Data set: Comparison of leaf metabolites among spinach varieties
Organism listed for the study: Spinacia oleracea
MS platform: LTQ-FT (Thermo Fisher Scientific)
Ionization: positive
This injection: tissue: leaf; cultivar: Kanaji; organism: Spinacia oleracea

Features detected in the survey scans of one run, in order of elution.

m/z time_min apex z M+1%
778.568 48.10 1.1e4 - -
754.541 48.10 1.0e4 - -
780.523 48.10 9.5e3 - -
786.526 48.10 9.2e3 - -
787.561 48.10 8.3e3 - -
292.731 48.10 7.9e3 - -
747.478 48.13 2.7e4 1 53
792.566 48.13 2.5e4 - -
909.563 48.13 2.1e4 - -
784.491 48.13 1.5e4 - -
1140.738 48.13 1.3e4 - -
1139.737 48.13 1.0e4 - -
765.508 48.13 8.6e3 - -
1102.705 48.15 3.7e4 - -
627.483 48.15 3.4e4 - -
602.440 48.15 2.1e4 - -
865.590 48.15 1.9e4 - -
1493.959 48.15 1.7e4 - -
567.442 48.18 3.3e4 1 44
699.598 48.18 1.9e4 - -
760.578 48.18 1.8e4 - -
307.227 48.18 1.6e4 - -
599.412 48.18 1.2e4 - -
758.539 48.18 1.1e4 - -
601.388 48.18 8.6e3 - -
766.557 48.18 5.4e3 - -
779.518 48.18 5.4e3 - -
765.523 48.21 3.2e4 - -
292.729 48.21 1.1e4 - -
335.258 48.23 1.6e4 - -
1355.738 48.23 1.1e4 - -
1101.673 48.23 1.0e4 - -
585.480 48.23 9.7e3 - -
585.417 48.23 9.7e3 - -
626.470 48.23 7.9e3 - -
887.555 48.23 6.9e3 - -
764.505 48.26 2.4e4 - -
1122.541 48.26 2.2e4 - -
766.481 48.26 2.0e4 1 52
806.547 48.26 1.9e4 - -
618.425 48.26 1.7e4 - -
1140.239 48.26 1.6e4 - -
785.484 48.26 1.1e4 - -
292.723 48.26 8.4e3 - -
1286.180 48.29 1.7e4 - -
1494.961 48.29 1.5e4 - -
784.500 48.29 1.4e4 - -
1132.746 48.29 1.4e4 - -
834.578 48.29 1.4e4 - -
786.496 48.29 1.0e4 - -
235.165 48.29 9.7e3 - -
750.516 48.29 8.7e3 - -
785.446 48.29 7.2e3 - -
392.284 48.32 3.2e4 - -
784.510 48.32 1.5e4 - -
793.570 48.32 9.6e3 - -
249.206 48.32 7.7e3 - -
610.308 48.32 6.2e3 - -
747.523 48.34 2.7e4 - -
1124.539 48.34 2.1e4 - -
758.541 48.34 1.1e4 - -
784.663 48.34 7.3e3 - -
729.530 48.34 6.7e3 - -
738.539 48.34 4.6e3 - -
769.489 48.37 2.6e4 - -
766.983 48.37 2.3e4 2 46
767.544 48.37 1.0e4 - -
1096.847 48.37 7.2e3 - -
1495.683 48.40 1.6e4 - -
785.526 48.43 2.8e4 - -
376.031 48.43 2.4e4 - -
765.506 48.46 8.0e3 - -
378.041 48.49 3.2e4 - -
770.493 48.49 1.3e4 - -
786.468 48.49 1.2e4 - -
1124.657 48.49 6.5e3 - -
887.574 48.52 2.7e4 1 62
784.639 48.52 2.7e4 1 51
758.589 48.52 1.5e4 - -
266.232 48.52 1.3e4 - -
784.673 48.52 9.7e3 - -
617.422 48.55 2.3e4 - -
784.476 48.55 8.8e3 - -
784.654 48.55 8.8e3 - -
759.543 48.55 6.8e3 - -
393.230 48.57 3.5e4 - -
785.465 48.57 2.1e4 - -
738.536 48.57 1.2e4 - -
378.021 48.57 5.1e3 - -
376.043 48.60 3.8e4 - -
189.018 48.60 8.9e3 - -
1066.576 48.63 4.2e4 3 110
376.031 48.63 2.0e4 - -
1083.688 48.63 2.0e4 - -
1184.175 48.63 1.1e4 - -
1123.613 48.63 5.9e3 - -
789.785 48.63 5.3e3 - -
188.019 48.66 1.0e4 - -
1219.785 48.68 9.2e3 - -
1066.242 48.71 2.4e4 - -
235.179 48.71 1.6e4 - -
780.520 48.71 9.2e3 - -
764.495 48.74 7.0e3 - -
784.479 48.77 9.4e3 - -
392.275 48.77 6.0e3 - -
739.540 48.80 6.3e3 - -
369.248 48.80 5.6e3 - -
738.482 48.82 2.5e4 - -
369.257 48.82 7.8e3 - -
738.451 48.82 6.5e3 - -
1118.658 48.82 4.7e3 - -
380.043 48.82 4.6e3 - -
901.665 48.85 1.4e4 - -
327.271 48.85 6.2e3 - -
784.461 48.85 4.7e3 - -
379.043 48.85 3.1e3 - -
739.526 48.88 1.3e4 - -
1184.670 48.88 5.1e3 - -
235.183 48.91 1.6e4 - -
739.485 48.91 1.2e4 - -
758.586 48.91 6.4e3 - -
754.541 48.91 5.3e3 - -
758.540 48.94 7.2e3 - -
188.019 48.96 8.8e3 - -
249.206 48.96 6.8e3 - -
1392.862 48.99 2.6e4 1 83
266.233 48.99 1.7e4 - -
378.028 48.99 1.7e4 - -
369.255 48.99 1.0e4 - -
188.020 48.99 8.3e3 - -
369.248 49.02 5.7e3 - -
784.727 49.02 4.4e3 - -
738.550 49.02 4.4e3 - -
785.488 49.02 3.7e3 - -
409.274 49.05 1.4e4 - -
902.668 49.05 6.7e3 - -
1084.691 49.08 1.3e4 - -
1219.779 49.11 1.5e4 - -
787.580 49.13 5.4e3 - -
541.281 49.19 1.8e4 - -
810.399 49.19 1.1e4 - -
692.582 49.19 6.2e3 - -
235.165 49.22 1.8e4 - -
1106.671 49.22 7.7e3 - -
1114.727 49.22 6.7e3 - -
376.042 49.25 2.1e4 - -
786.577 49.28 9.6e3 - -
1216.787 49.28 4.7e3 - -
1201.770 49.31 1.6e4 - -
392.294 49.31 1.5e4 - -
810.901 49.31 1.0e4 - -
392.276 49.31 5.3e3 - -
810.937 49.31 4.9e3 - -
811.382 49.34 6.5e3 - -
787.562 49.34 4.1e3 - -
540.947 49.36 3.5e4 - -
617.420 49.36 2.2e4 - -
380.039 49.36 5.7e3 - -
1139.590 49.36 4.1e3 - -
352.244 49.39 1.1e4 - -
189.018 49.42 5.5e3 - -
392.300 49.42 5.0e3 - -
599.410 49.45 2.4e4 - -
822.542 49.45 9.6e3 - -
392.796 49.48 7.8e3 - -
1102.733 49.54 4.4e3 - -
541.271 49.57 4.1e3 - -
738.382 49.57 3.1e3 - -
236.184 49.60 3.5e4 - -
600.413 49.60 9.3e3 - -
376.023 49.60 4.7e3 - -
235.165 49.63 1.9e4 - -
806.568 49.63 8.0e3 - -
760.576 49.66 8.1e3 - -
553.596 49.66 7.5e3 - -
601.425 49.66 4.6e3 - -
540.598 49.66 4.2e3 - -
188.018 49.66 3.4e3 - -
633.415 49.69 2.0e4 1 34
235.182 49.69 1.3e4 - -
235.184 49.69 2.9e3 - -
1126.687 49.72 5.3e3 - -
609.244 49.72 3.7e3 - -
376.031 49.78 1.6e4 1 27
304.641 49.78 6.5e3 - -
392.301 49.81 6.5e3 - -
583.414 49.84 1.5e4 1 52
810.378 49.84 9.1e3 - -
784.494 49.84 4.8e3 - -
236.184 49.87 3.6e4 - -
336.326 49.87 1.1e4 - -
1232.793 49.87 7.4e3 - -
553.261 49.91 9.8e3 - -
1060.681 49.91 6.4e3 - -
785.575 49.94 3.9e4 1 24
1218.775 49.94 1.9e4 - -
1121.641 49.94 1.3e4 - -
188.019 49.94 9.1e3 - -
394.324 49.94 9.0e3 - -
235.165 49.97 1.9e4 - -
1202.774 50.00 5.9e3 - -
490.425 50.06 1.8e4 - -
1124.614 50.06 5.1e3 - -
541.282 50.09 1.7e4 - -
189.018 50.09 6.0e3 - -
392.294 50.12 1.2e4 - -
391.284 50.12 1.2e4 - -
188.018 50.12 7.0e3 - -
235.165 50.15 2.3e4 - -
732.562 50.15 1.7e4 - -
727.363 50.15 1.6e4 - -
1122.643 50.15 9.9e3 - -
609.242 50.15 5.4e3 - -
617.420 50.18 1.4e4 - -
619.436 50.21 3.2e4 1 38
601.425 50.21 1.4e4 - -
796.595 50.21 8.9e3 1 61
608.268 50.24 1.2e4 - -
189.018 50.24 6.2e3 - -
970.611 50.27 7.7e3 - -
304.641 50.27 7.5e3 - -
744.555 50.27 6.8e3 - -
1139.588 50.34 6.0e3 - -
236.184 50.37 4.1e4 - -
1100.713 50.37 1.9e4 - -
1214.782 50.37 1.6e4 1 96
1120.730 50.37 1.4e4 - -
930.616 50.37 1.2e4 - -
188.019 50.37 8.8e3 - -
1254.535 50.37 6.7e3 - -
380.041 50.37 5.0e3 - -
610.305 50.37 3.8e3 - -
1200.766 50.40 1.9e4 - -
249.181 50.40 1.3e4 - -
810.880 50.40 6.6e3 - -
570.458 50.43 5.0e3 - -
235.177 50.46 1.8e4 1 27
394.326 50.46 9.0e3 - -
235.165 50.49 1.8e4 - -
777.552 50.49 1.6e4 - -
718.599 50.49 1.5e4 - -
1106.671 50.49 1.4e4 - -
719.601 50.49 1.3e4 - -
699.595 50.49 8.5e3 - -
392.287 50.49 6.8e3 - -
796.583 50.49 6.6e3 - -
726.360 50.52 3.5e4 - -
607.265 50.52 2.2e4 - -
799.534 50.52 1.5e4 - -
379.033 50.52 4.5e3 - -
609.264 50.55 1.8e4 - -
815.508 50.55 1.4e4 - -
541.281 50.55 7.0e3 - -
394.319 50.58 1.1e4 - -
778.557 50.58 9.6e3 - -
392.301 50.58 6.6e3 - -
615.498 50.61 2.9e4 1 53
304.641 50.61 1.0e4 - -
794.563 50.61 9.6e3 - -
810.399 50.61 7.6e3 - -
794.543 50.61 6.5e3 - -
811.920 50.64 1.1e4 - -
553.261 50.64 1.1e4 - -
1253.533 50.64 8.7e3 - -
811.403 50.64 8.5e3 - -
816.511 50.64 8.5e3 - -
411.770 50.64 6.0e3 - -
738.480 50.64 5.8e3 - -
377.043 50.68 3.5e4 - -
1123.712 50.68 8.4e3 - -
408.253 50.71 5.8e3 - -
376.031 50.74 2.4e4 1 24
188.019 50.74 1.1e4 - -
470.357 50.74 7.7e3 - -
117.590 50.74 3.4e3 - -
1140.657 50.77 3.8e4 1 41
266.233 50.77 1.8e4 - -
1118.660 50.77 7.3e3 - -
304.645 50.77 5.9e3 - -
392.302 50.77 4.2e3 - -
189.018 50.80 1.0e4 - -
901.665 50.80 6.1e3 - -
117.590 50.80 5.0e3 - -
601.426 50.83 2.5e4 1 56
609.264 50.83 2.4e4 - -
1101.724 50.83 1.1e4 - -
1114.727 50.83 6.9e3 - -
570.458 50.83 5.4e3 - -
617.420 50.86 4.4e4 - -
618.429 50.86 3.0e4 - -
599.410 50.86 1.8e4 - -
583.415 50.86 1.0e4 - -
189.018 50.86 8.3e3 - -
376.023 50.86 6.5e3 - -
1124.717 50.86 4.9e3 - -
610.305 50.86 4.1e3 - -
378.029 50.89 2.3e4 - -
683.074 50.89 6.3e3 - -
235.165 50.92 1.9e4 - -
188.019 50.92 1.0e4 - -
644.592 50.95 2.0e4 - -
553.596 50.98 1.0e4 - -
188.020 50.98 9.1e3 - -
760.576 50.98 6.9e3 - -
611.288 51.01 2.4e4 - -
1142.660 51.01 5.6e3 - -
117.591 51.01 3.9e3 - -
666.604 51.04 3.2e4 - -
402.811 51.04 9.8e3 - -
1133.742 51.09 1.1e4 - -
394.328 51.09 9.5e3 - -
618.430 51.14 1.5e4 - -
733.059 51.14 1.1e4 - -
610.269 51.14 7.8e3 - -
968.595 51.14 7.5e3 - -
376.023 51.14 4.1e3 - -
188.019 51.17 1.3e4 - -
304.144 51.17 1.1e4 - -
1122.646 51.17 5.8e3 - -
619.437 51.20 3.7e4 1 48
378.046 51.20 7.0e3 - -
629.274 51.22 3.0e4 1 34
601.426 51.22 2.7e4 1 58
1126.688 51.22 7.7e3 - -
607.254 51.25 4.2e4 - -
617.420 51.25 3.4e4 1 32
645.248 51.25 3.0e4 - -
607.321 51.25 1.8e4 - -
352.244 51.25 1.3e4 - -
1215.597 51.28 2.5e4 - -
304.152 51.28 1.5e4 - -
482.405 51.28 7.0e3 - -
1214.510 51.28 5.0e3 - -
376.042 51.31 2.9e4 - -
1054.856 51.31 1.3e4 - -
725.374 51.31 9.2e3 - -
235.183 51.34 2.7e4 - -
646.251 51.34 1.7e4 - -
732.563 51.34 1.7e4 - -
1495.685 51.34 1.3e4 - -
623.287 51.34 9.9e3 - -
303.640 51.37 3.8e4 2 46
303.649 51.37 3.7e4 - -
303.651 51.37 3.5e4 - -
303.642 51.37 3.0e4 2 59
607.247 51.37 1.7e4 - -
382.029 51.37 1.6e4 - -
304.141 51.37 1.6e4 - -
1103.704 51.37 1.3e4 - -
303.636 51.37 8.2e3 - -
1139.590 51.37 6.7e3 - -
724.371 51.40 2.2e4 - -
841.467 51.40 1.9e4 - -
202.433 51.40 1.7e4 - -
202.431 51.40 1.0e4 - -
1213.509 51.40 7.3e3 - -
202.428 51.40 6.9e3 - -
655.277 51.43 1.6e4 1 50
772.596 51.43 6.9e3 - -
608.314 51.49 3.8e4 - -
304.149 51.49 3.5e4 - -
607.324 51.49 2.9e4 1 38
608.257 51.49 2.4e4 - -
202.433 51.49 1.6e4 - -
607.332 51.49 1.5e4 - -
607.342 51.49 1.5e4 - -
202.431 51.49 1.5e4 - -
810.900 51.51 7.9e3 - -
304.153 51.54 1.3e4 - -
778.547 51.60 1.8e4 - -
1126.689 51.63 9.4e3 - -
785.554 51.63 9.3e3 - -
727.363 51.69 9.7e3 - -
772.594 51.69 6.9e3 - -
956.632 51.74 3.3e4 1 49
381.035 51.74 2.0e4 - -
615.498 51.74 1.6e4 - -
885.553 51.74 7.3e3 - -
1118.659 51.74 5.4e3 - -
888.573 51.77 1.1e4 - -
377.046 51.77 7.9e3 - -
235.177 51.80 2.4e4 - -
810.379 51.80 9.4e3 - -
377.035 51.80 5.0e3 - -
1287.172 51.86 1.5e4 1 55
811.921 51.86 1.1e4 - -
117.590 51.86 4.8e3 - -
1125.686 51.89 4.0e4 - -
266.233 51.89 1.6e4 - -
249.181 51.89 1.5e4 - -
667.607 51.89 1.3e4 - -
189.018 51.89 7.3e3 - -
236.178 51.89 3.8e3 - -
378.026 51.92 2.0e4 - -
553.596 51.92 9.5e3 - -
1214.781 51.92 9.0e3 1 91
1084.688 51.92 8.3e3 - -
1103.703 51.92 5.5e3 - -
585.452 51.92 5.1e3 - -
304.636 51.92 4.1e3 - -
